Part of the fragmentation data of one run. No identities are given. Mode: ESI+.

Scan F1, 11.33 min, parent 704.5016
M/Z | 686.8038 | 687.1426 | 687.4741 | 365.1388 | 687.8066 | 438.2937 | 467.3159 | 380.2453 | 496.3358 | 688.1403 | 525.8500 | 447.2923 | 438.7910 | 409.2720 | 563.3812 | 409.7737 | 496.8447 | 621.4238
INTENSITY | 100 | 82 | 47 | 32 | 17 | 15 | 14 | 11 | 11 | 11 | 8 | 8 | 8 | 8 | 7 | 7 | 7 | 7

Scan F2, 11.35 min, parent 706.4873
M/Z | 706.4885 | 687.1425 | 686.8043 | 687.4726 | 365.1375 | 687.8085 | 438.2885 | 467.3109 | 688.1424 | 447.2952 | 389.2574 | 409.2729 | 554.3777 | 679.4658 | 621.4230 | 380.2499 | 366.1427 | 525.3583
INTENSITY | 100 | 15 | 13 | 8 | 3 | 3 | 2 | 2 | 2 | 1 | 1 | 1 | 1 | 1 | 1 | 1 | 1 | 1

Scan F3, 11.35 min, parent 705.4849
M/Z | 705.4817 | 686.8071 | 687.1411 | 687.4748 | 365.1393 | 467.3113 | 409.2696 | 679.4622 | 563.3799 | 505.3414 | 687.8094 | 438.2913 | 525.3533 | 117.0930 | 496.3333 | 115.0762 | 380.2529 | 389.2558
INTENSITY | 100 | 40 | 35 | 16 | 11 | 6 | 6 | 6 | 5 | 5 | 5 | 5 | 5 | 4 | 4 | 4 | 4 | 4

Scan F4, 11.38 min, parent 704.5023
M/Z | 687.1428 | 686.8051 | 447.2962 | 409.2711 | 438.2910 | 365.1371 | 687.4815 | 467.3106 | 496.3332 | 380.2467 | 679.4656 | 467.8106 | 525.8506 | 505.3344 | 409.7743 | 389.2577 | 117.0912 | 525.3520
INTENSITY | 100 | 74 | 46 | 43 | 41 | 39 | 37 | 36 | 33 | 31 | 28 | 27 | 24 | 24 | 22 | 22 | 20 | 19

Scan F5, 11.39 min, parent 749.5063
M/Z | 749.5082 | 706.4849 | 730.4926 | 706.1519 | 687.4774 | 730.1651 | 686.8149 | 687.1431 | 730.8281 | 561.3667 | 505.3507 | 706.8157 | 731.1825 | 532.3492 | 737.5142 | 467.3140 | 525.3571 | 554.8662
INTENSITY | 100 | 15 | 14 | 12 | 10 | 9 | 8 | 8 | 6 | 5 | 4 | 4 | 4 | 4 | 4 | 4 | 4 | 3

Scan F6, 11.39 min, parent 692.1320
M/Z | 688.4783 | 688.8133 | 681.1366 | 688.1368 | 692.1377 | 447.2986 | 108.0850 | 621.4180 | 680.4680 | 115.0761 | 157.1197 | 175.1333 | 563.3828 | 689.4811 | 505.3382 | 591.3746 | 680.7997 | 438.7903
INTENSITY | 100 | 37 | 34 | 29 | 29 | 28 | 22 | 18 | 17 | 17 | 15 | 15 | 13 | 13 | 13 | 12 | 12 | 12

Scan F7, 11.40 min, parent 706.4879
M/Z | 706.4876 | 687.1387 | 686.8046 | 438.2893 | 409.2708 | 687.4752 | 447.2942 | 467.3107 | 365.1397 | 679.4673 | 175.1340 | 496.3338 | 409.7711 | 563.3774 | 380.2470 | 505.3384 | 467.8107 | 525.3539
INTENSITY | 100 | 3 | 3 | 2 | 2 | 2 | 1 | 1 | 1 | 1 | 1 | 1 | 1 | 1 | 1 | 1 | 1 | 1

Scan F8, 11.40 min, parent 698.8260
M/Z | 696.4715 | 696.8048 | 696.1373 | 438.2914 | 467.3131 | 697.1400 | 409.2683 | 380.2489 | 496.3317 | 447.2930 | 186.1246 | 409.7735 | 438.7915 | 525.3537 | 467.8172 | 554.3705 | 389.2543 | 117.0919
INTENSITY | 100 | 89 | 73 | 41 | 28 | 26 | 23 | 21 | 19 | 18 | 18 | 18 | 18 | 17 | 16 | 15 | 15 | 15

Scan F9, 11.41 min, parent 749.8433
M/Z | 749.8411 | 706.1622 | 730.1636 | 706.4794 | 730.5054 | 707.1556 | 686.7974 | 705.4748 | 438.2937 | 331.2152 | 532.8356 | 706.8354 | 583.3834 | 730.8203 | 117.0935 | 561.3642 | 345.1957 | 532.3499
INTENSITY | 100 | 10 | 8 | 6 | 5 | 4 | 4 | 4 | 4 | 4 | 3 | 3 | 3 | 3 | 3 | 3 | 3 | 3

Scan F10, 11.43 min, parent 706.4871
M/Z | 706.4867 | 687.1398 | 686.8046 | 438.2899 | 467.3125 | 409.2698 | 679.4646 | 447.2952 | 505.3388 | 380.2485 | 496.3340 | 525.3527 | 687.4717 | 389.2516 | 496.8333 | 563.3773 | 365.1379 | 438.7938
INTENSITY | 100 | 2 | 1 | 1 | 1 | 1 | 1 | 1 | 1 | 1 | 1 | 1 | 1 | 1 | 1 | 1 | 1 | 1

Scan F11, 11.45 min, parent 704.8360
M/Z | 447.2960 | 409.2690 | 438.2887 | 467.3102 | 679.4664 | 389.2509 | 380.2480 | 525.3535 | 505.3386 | 496.3342 | 438.7923 | 467.8135 | 365.1375 | 621.4228 | 117.0915 | 554.3768 | 563.3807 | 687.1409
INTENSITY | 100 | 91 | 83 | 82 | 71 | 67 | 67 | 65 | 63 | 62 | 55 | 55 | 51 | 50 | 45 | 44 | 42 | 34

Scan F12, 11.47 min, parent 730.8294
M/Z | 706.4871 | 706.1520 | 706.8222 | 707.1566 | 730.8305 | 707.4947 | 705.8125
INTENSITY | 100 | 75 | 69 | 32 | 26 | 11 | 4

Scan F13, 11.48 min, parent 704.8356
M/Z | 438.2898 | 467.3110 | 409.2673 | 447.2960 | 525.3552 | 496.3314 | 389.2520 | 679.4650 | 505.3381 | 380.2484 | 563.3799 | 496.8334 | 525.8569 | 467.8138 | 409.7709 | 117.0910 | 621.4188 | 351.2274
INTENSITY | 100 | 86 | 72 | 66 | 57 | 56 | 55 | 55 | 52 | 50 | 45 | 43 | 41 | 41 | 41 | 37 | 34 | 31

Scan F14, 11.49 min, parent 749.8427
M/Z | 749.8409 | 706.4833 | 706.1458 | 706.8193 | 725.1640 | 590.3790 | 707.1538 | 389.2540 | 467.3110 | 503.3220 | 337.1035 | 525.8565 | 474.3044 | 287.1494 | 461.2755 | 329.8785 | 532.3480 | 380.2509
INTENSITY | 100 | 10 | 9 | 9 | 4 | 4 | 3 | 2 | 2 | 2 | 2 | 2 | 2 | 2 | 2 | 2 | 2 | 2

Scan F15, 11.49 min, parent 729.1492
M/Z | 706.4861 | 706.1505 | 706.8202 | 707.1589 | 725.4977 | 707.4902 | 725.8309 | 726.1743 | 707.8253
INTENSITY | 100 | 93 | 61 | 29 | 12 | 11 | 11 | 6 | 5

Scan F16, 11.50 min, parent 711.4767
M/Z | 707.8250 | 711.4819 | 708.1541 | 707.4965 | 708.4971 | 686.8049 | 687.1343 | 707.1529 | 687.4715 | 709.7372 | 709.4844 | 365.1398 | 366.1468 | 175.1324 | 681.4706 | 117.0916 | 706.8235 | 367.1457
INTENSITY | 100 | 56 | 47 | 35 | 31 | 30 | 25 | 18 | 18 | 11 | 11 | 11 | 10 | 9 | 9 | 7 | 7 | 7

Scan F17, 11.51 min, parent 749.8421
M/Z | 749.8409 | 706.4833 | 706.1528 | 706.8189 | 707.1560 | 503.3228 | 474.3056 | 725.5048 | 467.3125 | 496.8368 | 737.5084 | 725.1663 | 287.1471 | 700.8165 | 390.2593 | 409.2839 | 445.2806 | 525.3525
INTENSITY | 100 | 9 | 9 | 6 | 4 | 3 | 3 | 2 | 2 | 2 | 2 | 2 | 2 | 2 | 2 | 2 | 2 | 2

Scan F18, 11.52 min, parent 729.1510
M/Z | 706.4861 | 706.1516 | 706.8218 | 707.1539 | 725.8298 | 725.4952 | 726.1696 | 707.4891 | 726.5063
INTENSITY | 100 | 77 | 71 | 35 | 22 | 15 | 13 | 12 | 6

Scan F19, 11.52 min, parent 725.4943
M/Z | 706.4877 | 706.1503 | 706.8206 | 725.4964 | 707.1555 | 707.4868
INTENSITY | 100 | 85 | 64 | 42 | 21 | 9

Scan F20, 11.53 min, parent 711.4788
M/Z | 707.8207 | 711.4799 | 708.1546 | 707.4866 | 708.4885 | 709.7365 | 686.8060 | 687.1469 | 709.4822 | 706.8240 | 707.1602 | 687.4764 | 365.1366 | 389.2471 | 687.8085 | 679.4565 | 447.2850 | 496.3279
INTENSITY | 100 | 65 | 46 | 28 | 20 | 19 | 18 | 18 | 14 | 12 | 12 | 10 | 9 | 6 | 6 | 5 | 5 | 5

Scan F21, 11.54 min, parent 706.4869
M/Z | 706.4865 | 438.2909 | 467.3108 | 496.3331 | 447.2944 | 679.4625 | 389.2535 | 409.2678 | 525.3543 | 563.3802 | 621.4254 | 380.2467 | 438.7926 | 505.3366 | 467.8138 | 525.8521 | 554.3735
INTENSITY | 100 | 1 | 1 | 1 | 1 | 1 | 1 | 1 | 1 | 1 | 1 | 1 | 1 | 1 | 1 | 1 | 1

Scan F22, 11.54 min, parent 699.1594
M/Z | 438.2894 | 467.3098 | 409.2696 | 496.3318 | 447.2938 | 389.2541 | 467.8112 | 380.2477 | 496.8333 | 525.3528 | 505.3400 | 175.1336 | 409.7698 | 117.0922 | 351.2254 | 438.7936 | 313.1987 | 554.3726
INTENSITY | 100 | 98 | 97 | 79 | 70 | 63 | 55 | 54 | 50 | 47 | 45 | 39 | 38 | 38 | 38 | 36 | 32 | 30

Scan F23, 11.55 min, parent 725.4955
M/Z | 706.4852 | 706.1508 | 725.4964 | 706.8228 | 707.1537 | 707.4904 | 685.4383
INTENSITY | 100 | 87 | 83 | 54 | 20 | 9 | 4

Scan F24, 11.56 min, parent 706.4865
M/Z | 706.4866 | 438.2919 | 409.2696 | 447.2944 | 467.3099 | 380.2482 | 496.3322 | 389.2551 | 679.4625 | 621.4223 | 467.8138 | 505.3359 | 563.3823 | 554.3728 | 438.7922 | 117.0931 | 525.3547
INTENSITY | 100 | 1 | 1 | 1 | 1 | 1 | 1 | 1 | 1 | 1 | 1 | 1 | 1 | 1 | 1 | 1 | 1

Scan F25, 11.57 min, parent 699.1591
M/Z | 467.3099 | 438.2914 | 380.2484 | 496.3329 | 409.2682 | 525.3541 | 389.2532 | 438.7924 | 554.3759 | 117.0916 | 505.3347 | 447.2939 | 467.8122 | 496.8336 | 380.7490 | 175.1339 | 525.8528 | 621.4218
INTENSITY | 100 | 97 | 81 | 79 | 71 | 52 | 50 | 47 | 43 | 43 | 39 | 38 | 38 | 37 | 36 | 36 | 33 | 31

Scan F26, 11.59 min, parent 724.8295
M/Z | 706.1533 | 706.4866 | 724.8261 | 706.8188 | 707.1539 | 707.4909
INTENSITY | 100 | 91 | 86 | 47 | 15 | 7

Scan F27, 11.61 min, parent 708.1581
M/Z | 706.4865 | 706.1519
INTENSITY | 100 | 84

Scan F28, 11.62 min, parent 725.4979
M/Z | 725.4993 | 706.4860 | 706.1511 | 706.8209 | 707.1537 | 707.4989 | 438.2885
INTENSITY | 100 | 40 | 37 | 23 | 10 | 2 | 2

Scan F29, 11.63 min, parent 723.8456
M/Z | 706.1519 | 706.4880 | 706.8201 | 467.3068 | 707.1558 | 563.3777 | 447.2917 | 438.2910 | 496.3332 | 409.2701 | 505.3322 | 496.8338 | 503.3192 | 380.2455 | 409.7742 | 621.4099 | 186.1236 | 707.4851
INTENSITY | 100 | 83 | 54 | 18 | 17 | 11 | 10 | 10 | 10 | 9 | 9 | 8 | 8 | 8 | 8 | 7 | 7 | 7

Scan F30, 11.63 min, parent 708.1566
M/Z | 706.4865 | 706.1516
INTENSITY | 100 | 83

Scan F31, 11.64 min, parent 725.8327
M/Z | 725.8329 | 706.1512 | 706.4860 | 706.8182 | 707.1514 | 467.3113 | 724.2487 | 409.2661 | 496.3315 | 505.3369 | 707.4860 | 447.2940 | 438.2874 | 389.2534 | 380.2485 | 525.3552 | 554.3712 | 467.8123
INTENSITY | 100 | 19 | 18 | 11 | 5 | 2 | 2 | 2 | 2 | 1 | 1 | 1 | 1 | 1 | 1 | 1 | 1 | 1

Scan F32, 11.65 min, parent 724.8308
M/Z | 724.8266 | 706.4868 | 706.1511 | 706.8228 | 707.1539 | 496.3322 | 525.3524 | 438.2879 | 409.2663 | 467.3138 | 380.2437 | 563.3843 | 679.4652 | 389.2544 | 447.2949 | 117.0917 | 496.8297 | 505.3347
INTENSITY | 100 | 63 | 62 | 30 | 11 | 8 | 7 | 7 | 6 | 6 | 5 | 5 | 5 | 5 | 5 | 4 | 4 | 4

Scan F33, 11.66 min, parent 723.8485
M/Z | 706.1515 | 706.4857 | 706.8194 | 438.2885 | 621.4201 | 447.2986 | 496.3304 | 467.3108 | 679.4557 | 438.7917 | 351.2268 | 380.2508 | 389.2523 | 496.8311 | 409.2714 | 525.3509 | 505.3334 | 175.1328
INTENSITY | 100 | 75 | 46 | 23 | 17 | 16 | 14 | 14 | 12 | 11 | 11 | 11 | 11 | 10 | 10 | 9 | 9 | 9

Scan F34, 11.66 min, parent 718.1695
M/Z | 715.8155 | 715.4814 | 716.1527 | 716.4843 | 409.2702 | 525.3588 | 554.3726 | 496.3324 | 408.2592 | 583.3912 | 380.2461 | 467.3161 | 438.2981 | 700.4843 | 505.3347 | 447.2976 | 409.7748 | 389.2475
INTENSITY | 100 | 53 | 46 | 26 | 17 | 13 | 12 | 10 | 9 | 9 | 9 | 9 | 8 | 7 | 6 | 6 | 6 | 6

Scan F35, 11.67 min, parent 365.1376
M/Z | 365.1375 | 243.1001 | 90.9775 | 158.9640 | 162.9990 | 105.0359 | 193.0878 | 237.1088 | 163.0766 | 277.1024 | 309.1352 | 363.1791 | 305.1763 | 187.1048 | 97.0664
INTENSITY | 100 | 13 | 8 | 6 | 6 | 5 | 5 | 4 | 4 | 3 | 3 | 3 | 3 | 3 | 3

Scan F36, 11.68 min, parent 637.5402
M/Z | 637.5416 | 337.1044 | 226.9525 | 635.4070 | 176.0678 | 90.9795 | 210.0830 | 216.9247
INTENSITY | 100 | 4 | 3 | 3 | 3 | 3 | 2 | 2

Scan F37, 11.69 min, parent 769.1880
M/Z | 769.1884 | 725.4962 | 725.8204 | 726.1693 | 749.5037 | 749.8420 | 706.4777 | 467.3077 | 474.2966 | 706.1656 | 496.3372 | 726.5027 | 706.8261 | 590.3943 | 287.1537 | 447.3020 | 725.1708
INTENSITY | 100 | 10 | 9 | 8 | 7 | 6 | 6 | 5 | 4 | 4 | 4 | 3 | 3 | 3 | 3 | 3 | 3

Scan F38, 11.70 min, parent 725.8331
M/Z | 725.8326 | 706.4843 | 706.1487 | 706.8187 | 409.2686 | 438.2873 | 707.1577 | 467.3126 | 496.3321 | 621.4233 | 447.2950 | 389.2545 | 467.8067 | 505.3399 | 679.4589 | 563.3794 | 409.7722 | 724.2488
INTENSITY | 100 | 5 | 5 | 3 | 2 | 1 | 1 | 1 | 1 | 1 | 1 | 1 | 1 | 1 | 1 | 1 | 1 | 1

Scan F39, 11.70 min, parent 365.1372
M/Z | 365.1375 | 90.9766 | 243.0997 | 162.9975 | 237.1100 | 158.9632 | 179.0679 | 123.0412 | 347.1925 | 363.2166 | 209.0809 | 193.0838 | 303.1913 | 363.1817
INTENSITY | 100 | 13 | 12 | 5 | 5 | 4 | 4 | 3 | 3 | 3 | 3 | 3 | 3 | 3

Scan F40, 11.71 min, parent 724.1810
M/Z | 706.4881 | 706.1512 | 438.2880 | 409.2693 | 467.3119 | 496.3333 | 679.4665 | 447.2916 | 554.3734 | 117.0916 | 505.3343 | 525.3495 | 706.8214 | 467.8097 | 583.3939 | 438.7900 | 496.8352 | 563.3759
INTENSITY | 100 | 81 | 80 | 59 | 50 | 50 | 41 | 39 | 38 | 36 | 36 | 35 | 35 | 33 | 28 | 26 | 25 | 24

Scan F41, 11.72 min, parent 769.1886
M/Z | 769.1887 | 725.8414 | 725.5013 | 749.8445 | 726.1767 | 744.5078 | 749.5064 | 226.9539 | 503.3288 | 123.0451 | 337.1033 | 726.4932 | 706.8266 | 619.4183 | 218.9200 | 389.2503 | 215.1462
INTENSITY | 100 | 15 | 13 | 6 | 5 | 5 | 4 | 4 | 4 | 3 | 3 | 3 | 3 | 3 | 3 | 3 | 3

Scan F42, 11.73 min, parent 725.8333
M/Z | 725.8335 | 706.4852 | 706.1512 | 706.8188 | 467.3111 | 438.2899 | 496.3307 | 724.2505 | 380.2467 | 409.2690 | 679.4637 | 707.1546 | 438.7932 | 505.3360 | 313.1997 | 389.2517 | 621.4203 | 554.3737
INTENSITY | 100 | 3 | 2 | 2 | 1 | 1 | 1 | 1 | 1 | 1 | 1 | 1 | 1 | 1 | 1 | 1 | 1 | 1

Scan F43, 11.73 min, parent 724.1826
M/Z | 438.2893 | 706.1532 | 467.3093 | 706.4857 | 496.3329 | 621.4270 | 409.2673 | 380.2484 | 467.8118 | 447.2916 | 525.3506 | 117.0917 | 679.4642 | 389.2518 | 554.3740 | 505.3377 | 409.7676 | 438.7911
INTENSITY | 100 | 98 | 85 | 82 | 74 | 67 | 64 | 63 | 60 | 59 | 51 | 44 | 44 | 43 | 42 | 42 | 42 | 41

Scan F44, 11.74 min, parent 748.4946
M/Z | 725.8339 | 725.4987 | 726.1657 | 726.5007 | 726.8314 | 744.8388 | 745.1830
INTENSITY | 100 | 75 | 70 | 32 | 13 | 10 | 5

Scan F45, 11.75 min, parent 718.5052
M/Z | 467.3087 | 438.2891 | 409.2657 | 525.3513 | 496.3292 | 715.8121 | 117.0908 | 715.4814 | 447.2935 | 716.1498 | 380.2476 | 505.3358 | 438.7912 | 389.2519 | 583.3925 | 409.7686 | 467.8121 | 554.3756
INTENSITY | 100 | 75 | 67 | 59 | 54 | 49 | 45 | 45 | 44 | 43 | 42 | 41 | 39 | 36 | 34 | 33 | 33 | 32

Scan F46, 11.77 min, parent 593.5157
M/Z | 593.5151 | 591.3752 | 103.0129 | 158.9670 | 175.0293 | 162.9996 | 216.9208 | 315.1915 | 417.2406
INTENSITY | 100 | 3 | 3 | 2 | 2 | 2 | 2 | 2 | 2

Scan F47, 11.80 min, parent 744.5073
M/Z | 725.8337 | 725.4993 | 726.1670 | 744.5092 | 726.5012 | 726.8328
INTENSITY | 100 | 84 | 60 | 52 | 26 | 5

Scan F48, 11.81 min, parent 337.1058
M/Z | 337.1061 | 335.1852 | 121.1033 | 97.0679 | 100.0771 | 335.2264 | 125.0956 | 81.0711 | 83.0855 | 95.0862 | 184.9801 | 107.0872 | 109.1046 | 209.0781
INTENSITY | 100 | 10 | 6 | 6 | 6 | 6 | 6 | 5 | 5 | 5 | 5 | 5 | 5 | 4

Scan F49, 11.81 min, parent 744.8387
M/Z | 725.8314 | 725.4959 | 726.1658 | 744.8434 | 726.5005 | 726.8369
INTENSITY | 100 | 91 | 59 | 36 | 28 | 5

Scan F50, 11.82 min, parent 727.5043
M/Z | 725.8323 | 725.4979
INTENSITY | 100 | 79

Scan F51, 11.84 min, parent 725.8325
M/Z | 725.8323 | 467.3116 | 438.2887 | 409.2674 | 496.3299 | 380.2461 | 525.3511 | 679.4626 | 389.2519 | 447.2922 | 621.4230 | 505.3362 | 438.7896 | 563.3769 | 496.8311 | 313.1983 | 724.2480 | 409.7700
INTENSITY | 100 | 1 | 1 | 1 | 1 | 1 | 1 | 1 | 1 | 1 | 1 | 1 | 1 | 1 | 1 | 1 | 1 | 1

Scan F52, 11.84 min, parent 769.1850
M/Z | 769.1844 | 725.8331 | 725.4971 | 726.5058 | 726.1660 | 744.5131 | 745.1755 | 744.8430 | 474.3033 | 467.3167 | 719.4886 | 503.3253 | 532.8386 | 745.5071 | 744.1747 | 503.8245 | 403.2194 | 158.9641
INTENSITY | 100 | 13 | 12 | 9 | 7 | 5 | 5 | 4 | 3 | 3 | 3 | 2 | 2 | 2 | 2 | 2 | 2 | 2

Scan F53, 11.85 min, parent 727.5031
M/Z | 725.8330 | 725.4980
INTENSITY | 100 | 81

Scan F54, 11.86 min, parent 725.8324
M/Z | 725.8320 | 467.3112 | 496.3307 | 409.2695 | 438.2886 | 505.3354 | 447.2917 | 525.3501 | 679.4625 | 389.2532 | 380.2469 | 496.8353 | 563.3791 | 554.3731
INTENSITY | 100 | 1 | 1 | 1 | 1 | 1 | 1 | 1 | 1 | 1 | 1 | 1 | 1 | 1

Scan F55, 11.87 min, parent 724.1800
M/Z | 467.3100 | 496.3312 | 438.2896 | 409.2667 | 679.4615 | 525.3522 | 389.2513 | 380.2461 | 496.8320 | 447.2939 | 554.3744 | 621.4228 | 563.3792 | 467.8090 | 505.3382 | 409.7689 | 438.7901 | 583.3914
INTENSITY | 100 | 83 | 82 | 71 | 62 | 61 | 61 | 60 | 57 | 55 | 52 | 50 | 50 | 50 | 41 | 38 | 38 | 32

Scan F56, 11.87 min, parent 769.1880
M/Z | 769.1838 | 725.8287 | 726.1687 | 725.5067 | 744.8466 | 726.4980 | 745.5121 | 745.1805 | 745.8421 | 744.5192 | 345.1865 | 726.8376 | 744.1749 | 226.9530 | 287.1545 | 474.2940 | 735.4926 | 496.3363
INTENSITY | 100 | 12 | 12 | 11 | 8 | 6 | 6 | 4 | 4 | 4 | 3 | 3 | 3 | 3 | 3 | 3 | 2 | 2

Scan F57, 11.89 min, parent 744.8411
M/Z | 725.8327 | 744.8411 | 725.4971 | 726.1656 | 726.5017 | 726.8372
INTENSITY | 100 | 95 | 88 | 62 | 29 | 10

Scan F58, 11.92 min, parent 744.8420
M/Z | 744.8442 | 725.8322 | 725.4973 | 726.1674 | 726.5002 | 726.8398
INTENSITY | 100 | 73 | 71 | 52 | 23 | 6

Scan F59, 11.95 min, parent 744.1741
M/Z | 725.8317 | 725.4962 | 744.1698 | 726.1669 | 726.5007 | 726.8311 | 438.2844 | 447.2944 | 467.8155
INTENSITY | 100 | 96 | 76 | 73 | 25 | 9 | 7 | 6 | 4

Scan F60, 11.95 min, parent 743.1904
M/Z | 725.4988 | 725.8297 | 726.1669 | 726.5092 | 563.3741 | 409.2669 | 496.3282 | 117.0917 | 409.7710 | 380.2422 | 216.9228 | 467.3069 | 726.8425 | 157.1043 | 736.1758 | 447.2874 | 466.3016 | 438.2852
INTENSITY | 100 | 77 | 58 | 18 | 9 | 8 | 7 | 7 | 6 | 6 | 6 | 6 | 5 | 5 | 5 | 5 | 4 | 4

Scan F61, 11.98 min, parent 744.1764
M/Z | 725.8293 | 725.4975 | 744.1733 | 726.1657 | 726.4990 | 496.3315 | 409.2661 | 438.2881 | 726.8362 | 737.5017 | 525.3513 | 496.8304 | 409.7687 | 389.2552 | 621.4207 | 467.3135 | 467.8123 | 679.4643
INTENSITY | 100 | 95 | 81 | 62 | 24 | 11 | 8 | 7 | 7 | 7 | 7 | 6 | 6 | 6 | 5 | 5 | 4 | 4

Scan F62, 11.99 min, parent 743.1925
M/Z | 725.4965 | 725.8320 | 726.1664 | 496.3289 | 438.2863 | 726.5022 | 467.3069 | 554.3778 | 447.2934 | 438.7871 | 389.2518 | 496.8332 | 679.4613 | 409.2649 | 726.8224 | 429.2837 | 554.8813 | 439.2997
INTENSITY | 100 | 80 | 38 | 17 | 17 | 13 | 9 | 9 | 9 | 8 | 8 | 8 | 7 | 7 | 6 | 6 | 6 | 6

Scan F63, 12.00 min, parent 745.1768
M/Z | 745.1780 | 725.8306 | 725.4957 | 726.1639 | 726.5023 | 496.3282 | 467.3101 | 409.2667 | 447.2947 | 389.2519 | 726.8403 | 117.0911 | 380.2468 | 525.3439 | 438.2839 | 737.5042 | 467.8081 | 438.7887
INTENSITY | 100 | 18 | 15 | 10 | 4 | 2 | 2 | 1 | 1 | 1 | 1 | 1 | 1 | 1 | 1 | 1 | 1 | 1

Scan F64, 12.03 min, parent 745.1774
M/Z | 745.1779 | 725.8308 | 725.4963 | 726.1643 | 726.4948 | 726.8352 | 496.3282 | 467.3131 | 737.5044 | 525.3555 | 351.2232 | 621.4209 | 467.8121 | 438.7869 | 380.2447 | 525.8536 | 447.2921 | 505.3343
INTENSITY | 100 | 10 | 9 | 6 | 3 | 1 | 1 | 1 | 1 | 1 | 1 | 1 | 1 | 1 | 1 | 1 | 1 | 1

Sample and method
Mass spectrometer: maXis
Run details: material: swab
Title: International Space Station Swab Testing - Maxis
Keywords: International Space Station, ISS, Swabs, Test
